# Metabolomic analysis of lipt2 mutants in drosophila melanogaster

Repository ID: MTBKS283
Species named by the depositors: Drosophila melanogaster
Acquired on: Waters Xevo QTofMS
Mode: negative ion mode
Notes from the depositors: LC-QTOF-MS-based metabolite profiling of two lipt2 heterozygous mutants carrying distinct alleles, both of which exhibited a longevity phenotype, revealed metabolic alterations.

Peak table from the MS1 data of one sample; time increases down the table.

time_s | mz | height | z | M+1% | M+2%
753 | 475.217 | 3.0e0 | - | - | -
754 | 227.125 | 6.1e0 | - | - | -
754 | 182.992 | 8.1e0 | - | - | -
755 | 72.937 | 2.0e0 | - | - | -
756 | 155.069 | 5.1e0 | - | - | -
756 | 104.951 | 3.0e0 | - | - | -
757 | 184.097 | 3.0e0 | - | - | -
758 | 60.016 | 1.1e1 | - | - | -
759 | 99.048 | 3.0e0 | - | - | -
759 | 128.957 | 1.4e1 | - | - | -
759 | 144.971 | 4.1e0 | - | - | -
761 | 170.079 | 4.1e0 | - | - | -
761 | 61.018 | 4.1e0 | - | - | -
761 | 59.898 | 2.0e0 | - | - | -
761 | 96.043 | 2.0e0 | - | - | -
762 | 78.961 | 1.3e1 | - | - | -
762 | 198.149 | 1.3e1 | - | - | -
762 | 264.138 | 9.1e0 | - | - | -
763 | 168.993 | 6.1e0 | - | - | -
763 | 104.952 | 3.0e0 | - | - | -
763 | 128.961 | 9.2e0 | - | - | -
763 | 157.996 | 9.1e0 | - | - | -
763 | 155.073 | 8.1e0 | - | - | -
763 | 154.087 | 5.1e0 | - | - | -
764 | 87.048 | 4.1e0 | - | - | -
765 | 179.047 | 4.1e0 | - | - | -
766 | 173.119 | 1.2e1 | - | - | -
767 | 70.945 | 3.0e0 | - | - | -
768 | 230.141 | 6.7e0 | - | - | -
769 | 101.023 | 7.7e0 | - | - | -
770 | 102.956 | 7.1e0 | - | - | -
770 | 59.806 | 2.0e0 | - | - | -
773 | 143.023 | 5.5e0 | - | - | -
775 | 179.053 | 4.2e0 | - | - | -
775 | 100.935 | 4.1e0 | - | - | -
775 | 59.806 | 2.0e0 | - | - | -
775 | 96.964 | 9.1e0 | - | - | -
776 | 244.154 | 4.1e0 | - | - | -
777 | 61.017 | 5.1e0 | - | - | -
777 | 116.974 | 5.1e0 | - | - | -
778 | 128.001 | 8.1e0 | - | - | -
779 | 535.226 | 5.1e0 | - | - | -
780 | 182.986 | 1.5e1 | - | - | -
780 | 142.083 | 2.0e0 | - | - | -
781 | 156.100 | 1.2e1 | - | - | -
781 | 129.095 | 4.1e0 | - | - | -
782 | 240.158 | 8.1e0 | - | - | -
782 | 125.045 | 8.1e0 | - | - | -
782 | 111.078 | 4.1e0 | - | - | -
782 | 245.051 | 2.0e0 | - | - | -
783 | 120.037 | 8.1e0 | - | - | -
784 | 60.013 | 7.1e0 | - | - | -
784 | 142.477 | 6.1e0 | - | - | -
784 | 128.004 | 7.1e0 | - | - | -
785 | 128.958 | 1.4e1 | - | - | -
785 | 157.997 | 6.2e0 | - | - | -
785 | 87.043 | 6.1e0 | - | - | -
785 | 59.227 | 2.0e0 | - | - | -
786 | 125.041 | 5.1e0 | - | - | -
787 | 116.973 | 6.1e0 | - | - | -
787 | 96.044 | 2.0e0 | - | - | -
787 | 223.018 | 1.1e1 | - | - | -
787 | 113.988 | 4.1e0 | - | - | -
788 | 60.018 | 1.5e1 | - | - | -
788 | 155.074 | 7.0e0 | - | - | -
789 | 130.951 | 4.1e0 | - | - | -
789 | 111.078 | 4.1e0 | - | - | -
789 | 158.984 | 1.2e1 | - | - | -
790 | 154.079 | 3.0e0 | - | - | -
792 | 70.948 | 2.0e0 | - | - | -
793 | 91.005 | 7.1e0 | - | - | -
794 | 121.028 | 5.1e0 | - | - | -
795 | 223.022 | 9.1e0 | - | - | -
796 | 290.991 | 3.0e0 | - | - | -
797 | 141.090 | 1.4e1 | - | - | -
798 | 143.024 | 1.0e1 | - | - | -
799 | 280.196 | 1.3e1 | - | - | -
799 | 366.223 | 3.0e0 | - | - | -
800 | 313.219 | 1.5e1 | - | - | -
801 | 242.172 | 1.0e1 | - | - | -
801 | 72.945 | 6.1e0 | - | - | -
801 | 60.015 | 9.1e0 | - | - | -
801 | 73.026 | 5.8e0 | - | - | -
803 | 155.071 | 1.1e1 | - | - | -
803 | 116.969 | 6.1e0 | - | - | -
804 | 228.160 | 9.1e0 | - | - | -
805 | 129.094 | 4.1e0 | - | - | -
805 | 91.004 | 8.5e0 | - | - | -
805 | 105.023 | 6.1e0 | - | - | -
805 | 59.580 | 3.0e0 | - | - | -
805 | 70.946 | 2.0e0 | - | - | -
807 | 228.165 | 8.1e0 | - | - | -
807 | 156.105 | 5.1e0 | - | - | -
807 | 172.101 | 2.0e0 | - | - | -
808 | 102.960 | 7.1e0 | - | - | -
808 | 127.999 | 1.1e1 | - | - | -
809 | 60.021 | 1.1e1 | - | - | -
810 | 217.007 | 1.2e1 | - | - | -
810 | 223.020 | 1.2e1 | - | - | -
810 | 104.952 | 3.0e0 | - | - | -
810 | 101.020 | 3.0e0 | - | - | -
811 | 103.043 | 3.0e0 | - | - | -
811 | 245.080 | 2.0e0 | - | - | -
812 | 155.072 | 1.1e1 | - | - | -
812 | 144.985 | 4.1e0 | - | - | -
813 | 657.254 | 9.1e0 | - | - | -
814 | 129.975 | 5.1e0 | - | - | -
815 | 102.954 | 7.1e0 | - | - | -
815 | 128.963 | 1.2e1 | - | - | -
817 | 202.988 | 4.1e0 | - | - | -
817 | 59.741 | 2.0e0 | - | - | -
817 | 116.972 | 7.1e0 | - | - | -
819 | 313.223 | 7.7e0 | - | - | -
819 | 156.104 | 5.1e0 | - | - | -
820 | 248.966 | 3.0e0 | - | - | -
820 | 142.097 | 3.0e0 | - | - | -
822 | 128.956 | 1.4e1 | - | - | -
822 | 155.070 | 8.8e0 | - | - | -
822 | 99.042 | 3.0e0 | - | - | -
822 | 169.054 | 5.1e0 | - | - | -
822 | 125.037 | 5.1e0 | - | - | -
823 | 60.018 | 1.3e1 | - | - | -
823 | 61.019 | 5.1e0 | - | - | -
823 | 99.004 | 4.1e0 | - | - | -
824 | 129.093 | 4.1e0 | - | - | -
825 | 130.949 | 1.0e1 | - | - | -
826 | 158.987 | 6.9e0 | - | - | -
826 | 141.239 | 4.1e0 | - | - | -
826 | 148.061 | 4.1e0 | - | - | -
829 | 157.087 | 9.5e0 | - | - | -
829 | 143.022 | 7.5e0 | - | - | -
829 | 129.087 | 4.1e0 | - | - | -
830 | 693.233 | 5.1e0 | - | - | -
831 | 657.258 | 8.1e0 | - | - | -
831 | 290.999 | 4.1e0 | - | - | -
831 | 70.949 | 2.0e0 | - | - | -
831 | 113.983 | 5.1e0 | - | - | -
832 | 90.999 | 6.2e0 | - | - | -
834 | 388.203 | 1.1e1 | - | - | -
835 | 87.040 | 6.1e0 | - | - | -
836 | 125.042 | 6.1e0 | - | - | -
837 | 135.046 | 5.1e0 | - | - | -
837 | 252.097 | 2.0e0 | - | - | -
838 | 128.957 | 1.5e1 | - | - | -
838 | 313.212 | 5.1e0 | - | - | -
838 | 359.167 | 6.7e0 | - | - | -
838 | 302.202 | 5.1e0 | - | - | -
838 | 129.972 | 4.1e0 | - | - | -
838 | 455.211 | 3.0e0 | - | - | -
840 | 223.020 | 1.1e1 | - | - | -
840 | 333.200 | 1.0e1 | - | - | -
840 | 226.144 | 8.1e0 | - | - | -
840 | 168.988 | 5.1e0 | - | - | -
841 | 91.004 | 9.1e0 | - | - | -
843 | 251.164 | 1.4e1 | - | - | -
844 | 111.032 | 3.0e0 | - | - | -
845 | 298.214 | 8.1e0 | - | - | -
845 | 337.291 | 1.0e1 | - | - | -
845 | 132.989 | 7.1e0 | - | - | -
845 | 105.017 | 5.1e0 | - | - | -
846 | 116.973 | 5.1e0 | - | - | -
847 | 128.003 | 1.3e1 | - | - | -
847 | 155.071 | 8.2e0 | - | - | -
847 | 187.135 | 5.9e0 | - | - | -
847 | 403.208 | 5.3e0 | - | - | -
847 | 135.045 | 4.1e0 | - | - | -
848 | 393.206 | 1.3e1 | - | - | -
848 | 374.267 | 9.5e0 | - | - | -
849 | 567.076 | 1.1e1 | - | - | -
849 | 131.943 | 1.0e1 | - | - | -
849 | 227.044 | 5.7e0 | - | - | -
852 | 653.140 | 6.1e0 | - | - | -
852 | 209.012 | 1.1e1 | - | - | -
852 | 629.098 | 1.0e1 | - | - | -
853 | 248.970 | 1.3e1 | - | - | -
853 | 398.116 | 7.1e0 | - | - | -
854 | 73.028 | 1.0e1 | - | - | -
854 | 114.057 | 6.1e0 | - | - | -
855 | 366.180 | 1.5e1 | - | - | -
855 | 379.228 | 4.8e0 | - | - | -
856 | 179.059 | 7.1e0 | - | - | -
856 | 87.048 | 5.1e0 | - | - | -
857 | 143.027 | 1.0e1 | - | - | -
857 | 70.946 | 7.1e0 | - | - | -
858 | 341.107 | 7.1e0 | - | - | -
859 | 72.944 | 5.1e0 | - | - | -
859 | 60.021 | 1.1e1 | - | - | -
860 | 345.154 | 1.1e1 | - | - | -
861 | 111.025 | 3.0e0 | - | - | -
861 | 143.107 | 8.1e0 | - | - | -
863 | 91.003 | 9.1e0 | - | - | -
864 | 125.040 | 8.1e0 | - | - | -
866 | 143.025 | 8.5e0 | - | - | -
866 | 61.986 | 6.1e0 | - | - | -
866 | 96.963 | 6.1e0 | - | - | -
866 | 136.891 | 1.4e1 | - | - | -
866 | 156.107 | 1.1e1 | - | - | -
867 | 70.950 | 6.1e0 | - | - | -
870 | 128.000 | 1.0e1 | - | - | -
870 | 231.865 | 8.1e0 | - | - | -
